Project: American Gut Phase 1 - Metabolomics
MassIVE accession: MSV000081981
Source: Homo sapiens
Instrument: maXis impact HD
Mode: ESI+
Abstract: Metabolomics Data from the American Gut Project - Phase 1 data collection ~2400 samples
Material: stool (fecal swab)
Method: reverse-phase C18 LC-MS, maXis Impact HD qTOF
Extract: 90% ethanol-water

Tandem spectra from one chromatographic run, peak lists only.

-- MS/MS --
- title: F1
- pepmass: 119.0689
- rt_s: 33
      m/z    height
 109.0314       100
 114.9704        53
  90.9497        38
 116.9644        38

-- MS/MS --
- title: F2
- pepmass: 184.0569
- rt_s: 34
      m/z    height
 159.9710       100
 184.0597        70
 166.0500        67
  97.9687        32
 113.9638        28
 141.9579        25
 115.9751        20
 131.9737        19
 177.9759        16
 148.0371        12
 137.0838        12
 181.0480        12
 117.9805        11
 112.0720        10
 136.0751         8
 172.0418         7
 139.9890         7
 118.9822         6
 160.9654         6

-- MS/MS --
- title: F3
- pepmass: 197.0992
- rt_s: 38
      m/z    height
  96.0459       100
 101.0617        77
 197.0967        64
 172.9803        35
 169.0481        32
 153.0641        28
 174.9753        28
  97.0483        24
  83.0511        20
 138.0703        20
 176.9598        19
 179.0872        16
 156.9601        15
 152.0828        13
 121.0839        13

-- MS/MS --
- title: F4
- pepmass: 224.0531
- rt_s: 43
      m/z    height
 162.0550       100
 164.0348         8
 163.0432         7
 190.9620         7
 147.0759         6
 204.9323         6
 143.0693         5
 195.0791         5
 114.9633         5
 165.0514         5
 164.0993         5
 162.0209         4
 166.0567         4
 101.0510         4
 124.0845         4
 206.0505         4
 134.0579         3
 203.0276         3
 107.0441         3

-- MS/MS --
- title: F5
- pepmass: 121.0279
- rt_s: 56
      m/z    height
  93.0344       100
 121.0274        87
  91.0531        75
  78.9847        72
 112.9687        67
 103.0316        60
  94.0403        55

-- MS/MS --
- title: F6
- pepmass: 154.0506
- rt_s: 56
      m/z    height
 154.0523       100
  97.0282         8
 126.0506         7
 139.0153         7
 110.0612         6
 130.9836         6
  97.0005         6
 134.9421         4

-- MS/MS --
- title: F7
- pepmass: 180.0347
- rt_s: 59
      m/z    height
 180.0343       100
 157.9836        73
 129.0550        69
 128.9517        55
 167.0071        51
 134.0961        45
 107.0865        43
 155.9760        39
 141.0281        33
 162.0725        33

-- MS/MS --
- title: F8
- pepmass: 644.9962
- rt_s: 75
      m/z    height
 543.3361       100
 231.1041        80
 242.0340        80
 298.9760        80
 599.4156        70
 282.0379        68
 459.1940        68
 583.0227        68
 641.5039        68
 603.0514        66
 313.2094        59
 366.0193        59
 428.8025        59
 319.1275        50
 586.0332        50
 416.0930        48
 500.9119        48
 569.3679        48
 606.4966        48
 387.1889        45
 431.0434        43
 438.9104        43

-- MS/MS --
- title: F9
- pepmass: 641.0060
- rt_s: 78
      m/z    height
 451.4448       100
 622.0376        67
 592.4303        62
 236.0615        56
 550.1642        54
 602.0588        54
 363.8476        50
 464.5050        48
 561.9966        48
 579.4439        48
 270.8730        46
 320.9299        46
 180.9528        44
 267.0409        42
 282.9953        42
 525.9880        42
 521.0041        40
 339.9657        38
 371.1061        38
 446.5198        37
 426.9665        35
 556.9858        35

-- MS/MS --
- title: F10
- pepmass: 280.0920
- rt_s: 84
      m/z    height
 251.0956       100
 280.0921        78
 220.0876        36
 252.0988        33
 210.0713        30
 136.0698        24
 243.0612        22
 173.0585        21
 233.0875        21
 115.0250        21
 136.0496        21
 211.0611        21
  97.0664        20
 188.1072        20
 262.0888        20
 163.0453        17
 171.0641        17
 121.0651        17
 152.0248        16
 226.1277        16
 135.0693        15
 152.0430        14

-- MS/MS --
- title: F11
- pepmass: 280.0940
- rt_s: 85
      m/z    height
 251.0948       100
 280.0906        69
 210.0659        38
 220.0783        24
 183.0564        22
 219.0650        19
 238.0511        15
 136.0947        13
 136.9054        13
 178.0431        13
 254.9358        13
 152.0225        12
 163.0491        12
 141.0446        12
  83.0517        11
 205.0773        11
 211.0708        11
 233.0863        11
 142.0358        11
 165.0445        11
 157.0521        10
 144.0465        10

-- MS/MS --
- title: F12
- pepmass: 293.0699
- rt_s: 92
      m/z    height
 293.0699       100
 146.0609        10
 233.1746        10
 237.0606         9
 193.9317         8
 198.0495         8
 125.0311         7
 209.0871         7
 220.0552         7
 224.0544         7
 137.0831         7
 233.0920         7
 291.1634         7
 228.0985         6
 277.2792         6
 231.8948         5
 197.0379         5

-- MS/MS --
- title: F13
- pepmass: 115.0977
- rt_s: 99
      m/z    height
  90.9473       100
  79.0505        45
  92.9477        38

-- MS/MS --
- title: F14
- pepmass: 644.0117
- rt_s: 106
      m/z    height
 644.0121       100
 641.0062        11
 641.9865         9
 602.0623         7
 602.0129         7
 499.0822         7
 558.2518         7
 555.9083         5
 426.3102         5
 450.9094         5
 531.0208         5
 249.8988         4
 297.0035         4
 549.4244         4
 641.2565         4
 560.1156         4
 604.0371         4
 622.0158         4
 453.9922         3
 518.9871         3
 533.9446         3

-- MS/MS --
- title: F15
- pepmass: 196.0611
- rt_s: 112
      m/z    height
 196.0617       100
 124.0392        40
 101.0647        15
  96.9877        14
 165.0367        14
 190.9824        12
 155.0676        11
 135.0401        10
 137.0633        10
 138.0620        10
  84.9581        10
 136.0460         9
  96.0406         9
 140.0457         8
 170.9691         8
 154.0744         7
 176.9338         7
 191.1187         7
  89.0591         6
 126.9701         6
 179.0859         6

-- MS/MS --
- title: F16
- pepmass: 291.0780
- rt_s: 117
      m/z    height
 289.0904       100
 291.0808        32
 265.1039        13
 207.0628        10
 231.0782         9
 289.1828         8
 251.0800         8
 114.0533         7
 151.0250         7
 181.0185         7
 195.0559         7
 136.0790         6
 242.9758         6
 156.1003         6
 275.1363         6
 189.0417         5
 233.0849         5
 258.9967         5
 109.9202         5
 221.0706         5
 159.0315         4
 245.1163         4

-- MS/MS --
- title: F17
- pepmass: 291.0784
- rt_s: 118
      m/z    height
 289.0884       100
 291.0771        17
 231.0818        15
 221.0682        12
 289.1739         5
 273.9323         4
 133.0167         4
 241.9375         3
 215.0648         3
 145.0626         3
 233.0782         3
 163.0233         3
 223.0322         3
 152.0659         3
 165.0558         3
 258.0578         3
 267.0173         3
 195.0568         3
 218.1044         2
 208.0472         2
 269.0380         2
 239.0815         2

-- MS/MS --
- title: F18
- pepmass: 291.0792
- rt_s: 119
      m/z    height
 289.0889       100
 291.0811        23
 231.0840         7
 221.0707         3
 115.0065         3
 249.0475         2
 195.0559         2
 133.0117         2
 205.0691         2
 222.0799         2
 186.1166         2
 155.0297         2
 202.0519         1
 147.0431         1
 161.0161         1
 178.0846         1
 224.0591         1
 144.0899         1
 233.1261         1
 161.1302         1
 247.0884         1
  84.0444         1

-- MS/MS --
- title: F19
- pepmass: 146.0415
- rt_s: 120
      m/z    height
 146.0423       100
 133.0346        38
 135.0490        19
  91.0530         9
 117.0391         8
 118.0652         8
 122.0215         8
 132.0128         8
 105.0733         7
 115.0120         7
 133.0144         7
 126.0467         7
 114.9601         6
 119.0015         6
 118.9366         5

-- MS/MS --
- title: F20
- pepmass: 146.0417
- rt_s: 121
      m/z    height
 146.0407       100
 126.0446        44
 122.0195        23
 128.0823        17
 124.0272        14
 142.9858        14
 119.1623        14
 130.9649        12
 135.0557        11
 133.0308        11
 118.9990        10
 132.9785         9
 116.9663         9
 133.9958         8

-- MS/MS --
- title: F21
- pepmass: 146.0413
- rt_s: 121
      m/z    height
 146.0428       100
 126.0459        52
 135.0510         9
 140.0281         8
 120.0250         8
 124.0280         7
 119.0010         6
 114.9707         6
  88.9694         5
 129.0255         4

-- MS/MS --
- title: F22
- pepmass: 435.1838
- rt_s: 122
      m/z    height
 435.1837       100
 287.1056        11
 304.9798         8
 122.0701         8
 253.1079         8
 305.1507         8
 325.1489         8
 257.1379         8
 260.9981         7
 401.1308         7
 123.0791         7
 391.1929         7
 417.1470         7
 433.1513         7
 133.9664         6
 392.1857         6
 433.1139         6
 156.0744         6
 295.1980         6
 403.1663         6
 318.1483         5
 242.0409         5

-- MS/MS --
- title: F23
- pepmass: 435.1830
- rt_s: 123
      m/z    height
 435.1849       100
 361.1555        11
 433.1493         9
 287.1025         7
 359.1423         6
 250.0071         5
 406.4267         5
 316.1215         5
 328.0419         5
 249.9855         4
 281.0549         4
 404.8912         4
 230.1101         4
 128.0729         4
 271.9836         4
 181.0821         3
 202.0508         3
 300.9979         3
 136.0463         3
 220.0081         3
 122.8762         3
 356.0514         3

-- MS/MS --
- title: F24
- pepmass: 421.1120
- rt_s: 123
      m/z    height
 421.1122       100
 294.2471        11
 373.9466        11
 197.1055        11
 217.0947        11
 342.0521        10
 327.0536        10
 316.1063        10
 419.1017        10
 181.0973         9
 306.0117         9
 311.8787         9
 174.1095         9
 227.2016         9
 311.0952         9
 371.9084         9
 386.0288         9
 350.1082         9
 146.0051         8
 246.0641         8
 271.1389         8
 285.1319         8

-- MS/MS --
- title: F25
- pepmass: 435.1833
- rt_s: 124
      m/z    height
 435.1833       100
 124.0870        13
 433.1599        11
 361.1460         8
 417.4919         5
 433.4210         4
 150.0471         4
 234.1002         4
 254.1139         4
 264.0040         3
 286.0611         3
 346.8703         3
 269.0405         3
 383.1169         3
 419.0939         3
 222.0249         3
 227.2029         3
 177.1446         3
 221.1376         3
 373.1634         3
 173.0924         3
 121.0403         3

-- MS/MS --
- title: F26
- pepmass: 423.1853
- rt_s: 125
      m/z    height
 423.1843       100
 421.1682        21
 421.1145        19
 125.0975         4
 161.1143         3
 312.0014         3
 199.0210         3
 219.0870         3
 420.8628         3
 159.1412         3
 248.1356         3
 288.1220         3
 295.1851         3
 320.7447         3
 420.6732         3
 187.0729         3
 199.0943         3
 341.3213         3
 398.9532         3
 354.0966         3
 204.9397         3
 283.0992         3

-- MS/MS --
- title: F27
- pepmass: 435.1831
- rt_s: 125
      m/z    height
 435.1833       100
 433.1412        13
 124.1009        12
 144.0503        12
 361.1562        11
 161.9951         9
 174.0677         8
 387.6584         8
 125.0847         7
 145.0630         7
 163.0866         7
 294.1187         7
 316.1378         7
 337.1897         7
 293.0941         6
 205.0171         6
 195.1097         6
 162.0905         6
 197.0749         6
 224.9954         6
 288.1184         6
 201.1195         5

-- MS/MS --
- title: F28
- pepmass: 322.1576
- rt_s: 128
      m/z    height
 303.1379       100
 164.0721        58
 168.0562        22
 128.0688        16
 320.1196        15
 260.1003        14
 300.0616        14
 180.9954        13
 229.0297        13
 261.1109        13
 169.1295        12
 276.1212        12
 288.1710        12
  84.0511        12
 136.0802        12
 231.1355        10
 199.9250        10
 225.1297        10
 251.0928        10
 180.1156        10
 249.0264        10
 274.1292        10

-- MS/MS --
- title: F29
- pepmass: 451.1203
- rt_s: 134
      m/z    height
 451.1199       100
 449.1936        14
 278.0240        13
 331.1784        13
 348.1695        12
 316.9852        10
 251.8917         9
 371.1576         8
 449.2366         8
 408.0379         7
 412.8232         7
 195.9990         7
 380.8452         7
 449.1497         7
 286.9072         6
 357.2352         6
 195.0574         6
 431.7918         6
 314.0972         5
 428.9755         5
 248.1347         5
 253.0085         5

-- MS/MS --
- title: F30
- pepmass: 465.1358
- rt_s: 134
      m/z    height
 465.1411       100
 447.1752         4
 462.1800         4
 219.0787         4
 274.1109         4
 304.2916         4
  99.0454         3
 143.0641         3
 375.0229         3
 225.0057         3
 343.9160         3
 347.1360         3
 455.1264         3
 300.0993         3
 341.9566         3
 371.8714         3
 321.1197         3
 403.8038         3
 463.1459         3
 263.0616         3
 289.1236         3
 400.0746         3

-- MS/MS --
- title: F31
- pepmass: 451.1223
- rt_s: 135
      m/z    height
 451.1270       100
 342.0788        11
 418.8242        10
 449.2052         9
 252.1122         9
 364.1067         8
 191.0087         8
 309.0722         8
 304.1555         7
 351.0803         7
 436.2880         7
 250.0682         7
 271.0676         7
 323.0641         7
 261.1283         7
 176.9816         6
 231.0616         6
 304.1034         6
 319.1480         6
 196.0540         5
 294.1201         5
 299.1701         5

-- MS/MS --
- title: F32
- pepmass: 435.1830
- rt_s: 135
      m/z    height
 435.1833       100
 322.1446        11
 107.0926         9
  79.0200         8
 318.0930         7
 228.1065         7
 110.0562         7
 130.0616         6
 275.1218         6
 211.0648         6
 198.0486         6
 223.0575         6
 428.0320         6
 210.0596         5
 215.0531         5
 245.0345         5
 419.1447         5
 213.8020         5
 319.9732         5
 234.0625         5
 284.9880         5
 341.1083         5

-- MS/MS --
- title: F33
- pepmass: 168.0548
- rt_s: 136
      m/z    height
 168.0550       100
 155.0507        11
 139.0515        11
 132.0328         7
 126.0464         5
  84.9596         5
  91.0265         4
 147.0404         4
  96.9251         3
  81.0291         3
 127.0468         3
 113.0352         3
 117.0397         3
 135.0455         3
 144.9813         3
 123.0816         2
 154.9840         2
 151.0352         2
 164.9557         2
 155.9903         2
 121.0267         2

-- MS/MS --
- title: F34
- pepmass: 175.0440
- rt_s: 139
      m/z    height
 175.0442       100
 146.0410        25
 155.0458        23
 133.0318        11
 104.0301         3
 135.0475         2
 126.0430         2
 120.0318         2
 129.0238         2
 150.9892         2
 159.0323         1
 110.0321         1
 145.1736         1
 114.9703         1
 169.0049         1
 169.0387         1

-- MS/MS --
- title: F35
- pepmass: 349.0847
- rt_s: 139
      m/z    height
 349.0834       100
 221.0742        10
 177.0415         9
 203.0594         8
 291.0757         8
 195.0508         7
 347.1663         6
 239.0827         5
 251.0801         5
 292.0768         5
 265.0568         4
 347.1360         4
 207.0471         4
 265.0895         4
 115.0056         3
 155.0240         3
 325.9865         3
 248.0927         3
 305.0826         3
 201.0412         3
 347.2222         2
 294.9637         2

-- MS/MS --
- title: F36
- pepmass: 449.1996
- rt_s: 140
      m/z    height
 449.2000       100
 212.8628         7
 221.7950         6
 257.1107         5
 187.1053         5
 192.0339         5
 341.0357         5
 177.0589         4
 209.1010         4
 377.1317         4
 172.0925         4
 213.0723         4
 239.1500         4
 231.0609         4
 276.9825         4
 447.1858         4
 232.1004         4
 250.1474         4
 291.1517         4
 446.0461         4
 120.0823         3
 187.0722         3

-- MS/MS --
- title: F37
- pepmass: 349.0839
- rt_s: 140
      m/z    height
 349.0832       100
 291.0745        19
 159.0306        18
 347.1508        10
 156.0803         9
 219.0980         9
 195.0935         7
 200.0810         7
 221.0674         7
 177.1115         7
 306.1335         7
 286.0266         7
 220.0595         7
 242.0922         7
 106.0400         6
 327.3801         6
 252.0477         6
 123.0776         6
 194.0775         6
 216.0805         6
 230.1293         6
 275.1052         6

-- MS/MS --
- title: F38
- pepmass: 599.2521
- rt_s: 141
      m/z    height
 599.2518       100
 597.2565        16
 403.1603        14
 361.0788         8
  85.0639         7
 583.6660         7
 341.0674         7
 503.1561         6
 559.1037         6
 455.3974         6
 155.0700         6
 308.0064         6
 516.7489         6
 369.0959         6
 387.1578         6
 473.6942         6
 175.0324         5
 272.1258         5
 131.0798         5
 175.0856         5
 411.1795         5
  99.0412         5

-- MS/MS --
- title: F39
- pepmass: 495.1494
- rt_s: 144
      m/z    height
 495.1483       100
 493.2249        24
 198.1119         9
 493.1599         8
 375.2043         7
 376.2017         6
 180.0956         6
 343.1026         4
 349.1967         4
 438.1923         4
 221.1311         4
 455.1111         4
 480.1877         4
 189.0205         3
 322.1463         3
 355.1945         3
 420.9529         3
 183.0817         3
 378.7171         3
 139.1235         3
 154.0841         3
 368.1203         3

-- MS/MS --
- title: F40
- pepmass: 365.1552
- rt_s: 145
      m/z    height
 365.1536       100
 363.1562        38
 349.1265         8
 125.1007         7
 138.0934         7
 133.0795         7
 217.0984         7
 158.1507         6
 249.0975         6
 319.8705         6
 330.7625         6
 338.2723         5
 243.1460         5
 263.0170         5
 305.1535         5
 314.2218         5
 160.0723         5
 213.0749         5
 331.1996         4
 117.0643         4
 306.1594         4
 252.9736         4

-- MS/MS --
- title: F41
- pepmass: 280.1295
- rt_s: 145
      m/z    height
 147.0911       100
 280.1314        69
 149.0727        18
 152.0730        14
  93.8831        14
 148.0948        12
 222.0660        12
 263.0971        11
 133.9693        10
 252.1557        10
 222.1189        10
 177.0900        10
 193.0515        10
 252.1354        10
 152.0399         9
 165.0643         9
 153.1041         9
 133.0686         9
 236.1420         9
 149.0489         8
 243.0869         8
 154.0902         7

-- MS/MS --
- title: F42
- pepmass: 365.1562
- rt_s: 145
      m/z    height
 363.1616       100
 365.1572        25
 305.1571         8
 306.1635         1

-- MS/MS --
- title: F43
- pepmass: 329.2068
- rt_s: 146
      m/z    height
 133.0855       100
  89.0598        90
 327.2009        83
 177.1121        35
 134.0892        10
 283.1727         8
  90.0636         7
 239.1486         6
 178.1143         5
 107.0706         4
 221.1416         4
 195.1234         3
 329.2064         3
 284.1758         3
  87.0428         2
 309.1894         2
 151.0954         1
 240.1484         1
  91.0768         1
 135.0914         1

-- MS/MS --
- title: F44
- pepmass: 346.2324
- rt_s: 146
      m/z    height
 327.2012       100
 133.0856        44
  89.0595        37
 328.2032        27
 177.1121        15
 344.2276         6
 134.0885         4
 239.1483         4
 329.2075         4
  90.0630         4
 221.1374         3
 178.1156         3
 283.1736         2
  87.0451         1
 131.0696         1

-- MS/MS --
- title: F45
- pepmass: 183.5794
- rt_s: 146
      m/z    height
 161.0633       100
 139.0527        38
 159.9713        22
 126.0435        18
 148.0590        14
  97.9691        14
 117.0377        12
 181.0330        11
 146.9711         9
 171.0506         8
 172.9687         8
 100.9912         7
 163.0282         7
  98.9718         7
 136.0817         7
 137.9511         7
 118.9386         6
 135.0466         6
 100.9431         6
 141.9578         6
 174.0710         5
 145.0128         5

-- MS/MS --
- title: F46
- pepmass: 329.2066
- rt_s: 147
      m/z    height
 133.0858       100
  89.0597        97
 327.1999        88
 177.1123        40
 221.1388         9
 134.0886         8
 283.1723         7
 239.1487         6
 178.1170         6
 107.0709         4
  90.0632         4
 329.2058         3
 195.1222         3
 284.1760         3
 240.1514         3
  87.0427         2
 309.1923         2
 222.1466         2
 131.0717         1

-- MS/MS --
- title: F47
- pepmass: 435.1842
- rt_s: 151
      m/z    height
 435.1851       100
 133.0947         5
 361.1539         5
 220.1070         4
  87.0474         3
 376.0659         3
 261.1305         3
 313.8159         3
 389.1325         3
 163.0930         3
 404.0836         3
 339.1343         3
 409.2425         3
 433.2473         3
 328.0894         3
 111.0472         2
 127.0772         2
 231.0053         2
 413.0230         2
 218.0639         2
 224.0705         2
 326.9766         2

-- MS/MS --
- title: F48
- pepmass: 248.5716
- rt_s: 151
      m/z    height
 124.0389       100
 106.0296        14
  99.0427         6
 158.0375         5
 123.9316         5
  78.0371         5
 202.0940         5
 221.0360         4
 172.0282         4
 109.0305         4
 126.0415         3
 203.0388         3
 233.1664         3
 189.1195         3
 125.0406         3
 243.1078         3
 124.0847         3
 191.0820         2

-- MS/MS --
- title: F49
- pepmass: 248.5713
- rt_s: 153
      m/z    height
 124.0390       100
 106.0288        16
 207.0266         6
 217.0765         6
 219.1420         5
 200.0965         5
 127.0390         5
 161.0704         5
 221.1079         4
 226.0608         4
 126.0502         4
 109.0651         3
 169.0222         3
 220.0407         3
 229.0568         3
 229.0874         3
 206.1513         3
 125.0909         3
 163.1476         2
 153.1045         2
 179.0475         2
 195.0828         2

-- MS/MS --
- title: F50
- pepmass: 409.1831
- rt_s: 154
      m/z    height
 407.1888       100
 349.1833        12
 409.1882         8
 350.1863         2

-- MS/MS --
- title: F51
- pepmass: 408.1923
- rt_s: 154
      m/z    height
 408.1923       100
 349.1828        50
 350.1862         7

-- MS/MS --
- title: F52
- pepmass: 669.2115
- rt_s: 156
      m/z    height
 271.0317       100
 399.1866        65
 156.0113        41
 353.1814        20
 272.0340        17
 103.0386        15
 400.1886        12
 273.0304         8
 191.0899         7
 147.0656         4
 235.1184         4
 279.1429         4
 354.1845         3
 103.0748         3
 158.0080         3
 157.0146         3
 401.1868         3
 323.1642         2
 371.1912         2
 207.1196         2
 133.0821         2
 192.0940         2

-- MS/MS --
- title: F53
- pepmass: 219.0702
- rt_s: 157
      m/z    height
 219.0704       100
 190.0666        24
 168.0546        19
 146.0422        10
 181.0646        10
 155.0480         9
 161.0671         8
 148.0578         6
 139.0511         5
 159.0505         4
 126.0441         4
 207.0598         3
 177.0450         3
 152.0618         3
 191.0746         2
 133.0313         2
 137.0404         2
 163.0275         1
 142.0370         1
 117.0373         1
 130.0464         1
 133.1690         1

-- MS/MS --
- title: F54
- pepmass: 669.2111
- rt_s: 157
      m/z    height
 271.0307       100
 399.1873        54
 156.0119        32
 103.0388        16
 272.0316        11
 273.0258        10
 133.0872         9
 353.1732         9
 400.1887         9
 235.1176         6
 279.1402         5
 158.0036         4
 191.0867         4
 131.0703         4
 116.0312         3
 401.1922         3
 323.1830         3
 354.1843         3
 376.9938         2
 488.1887         2
 562.9947         2
  87.0406         2

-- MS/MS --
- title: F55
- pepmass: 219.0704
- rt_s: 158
      m/z    height
 219.0706       100
 190.0678        60
 161.0651        25
 168.0564        23
 139.0516        17
 181.0614        10
 146.0404         7
 155.0440         6
 151.0273         4
 207.0533         3
 109.1065         3
 113.0373         2
 217.1004         2
 112.8513         2
 125.0404         2
 142.9974         2
 159.0495         2
 122.0213         2
 151.0759         2
  81.0703         2
 175.1212         2
 191.0739         2

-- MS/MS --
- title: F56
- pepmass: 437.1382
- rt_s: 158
      m/z    height
 437.1386       100
 379.1326        10
 417.2622         5
 435.2203         4
 435.1880         3

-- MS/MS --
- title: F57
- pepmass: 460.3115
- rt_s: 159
      m/z    height
 460.3105       100
 415.2543        93
 133.0858        26
 177.1106        25
 371.2267        12
 416.2598        10
 264.0828         6
 439.2299         6
 366.1421         6
 199.0085         5
 283.1814         5
 317.0969         5
 103.0376         5
  89.0579         5
 253.1049         5
 370.9753         5
 221.1422         5
 458.2478         4
 151.1278         4
 163.0990         4
 278.1710         4
 162.0554         4

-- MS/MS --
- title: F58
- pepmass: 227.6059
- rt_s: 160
      m/z    height
 205.0913       100
 207.0543        59
 183.0772        53
 161.0646        45
 163.0270        21
 145.0172        18
 139.0512        18
 189.0442        12
 161.0130         8
 148.0568         7
 225.0684         6
 152.0586         6
 134.1105         6
 181.0409         6
 189.1159         5
 177.0390         5
 124.9912         5
 184.0788         4
 182.7851         4
 100.9903         4
 174.0468         4
 174.0678         4

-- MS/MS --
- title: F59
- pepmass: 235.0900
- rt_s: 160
      m/z    height
 235.0911       100
 147.0355        38
 183.0785        35
 205.0912        34
 161.0652        19
 160.0428        18
 139.0535        18
 174.0726        17
 182.0578        13
 163.0234         9
 204.0744         8
 159.0532         7
 138.0356         7
  89.0575         7
 174.1378         7
 148.0087         7
 155.0481         7
 223.9567         6
 181.0643         6
 207.0508         6
 213.0783         6
 148.0356         6

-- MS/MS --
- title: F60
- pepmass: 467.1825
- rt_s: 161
      m/z    height
 467.1834       100
 465.1951        57
 407.1863        13
 251.0815         6
 233.0688         6
 349.1874         4
 207.0546         4
 409.1730         4
 277.0904         3
 365.1512         3
 222.0718         3
 408.1915         3
 291.1147         2
 189.0470         2
 252.0863         2
 348.9074         2
 141.9436         1
 217.1020         1
 247.0827         1
 225.0653         1
 271.9579         1
 307.1890         1

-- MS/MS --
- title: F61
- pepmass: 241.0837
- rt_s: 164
      m/z    height
 241.0832       100
 161.0654        23
 212.0786        17
 203.0758        16
 168.0522        15
 181.0606        15
 139.0526        14
 146.0411        10
 183.0763         8
 190.0681         7
 218.0840         7
 177.0441         6
 155.0463         6
 148.0578         5
 197.1046         5
 103.0372         4
 140.0425         4
 189.0495         4
 207.0491         3
 124.0833         3
 159.0483         3
 117.0375         3

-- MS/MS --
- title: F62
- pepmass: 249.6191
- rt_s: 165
      m/z    height
 227.1044       100
 207.0534        50
 124.0390        47
 233.0702        35
 205.0918        35
 189.0439        26
 183.0785        25
 161.0641        25
 163.0255        16
 139.0526        14
 196.0845        13
 106.0274        11
 181.0380        11
 145.0168         9
 174.0722         8
 160.0631         5
 223.0512         5
  89.0607         4
 207.0887         4
 211.0531         4
 152.0588         4
 215.0593         4

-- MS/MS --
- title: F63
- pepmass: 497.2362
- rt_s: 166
      m/z    height
 495.2414       100
 497.2389        15
 437.2365        10
 438.2401         2
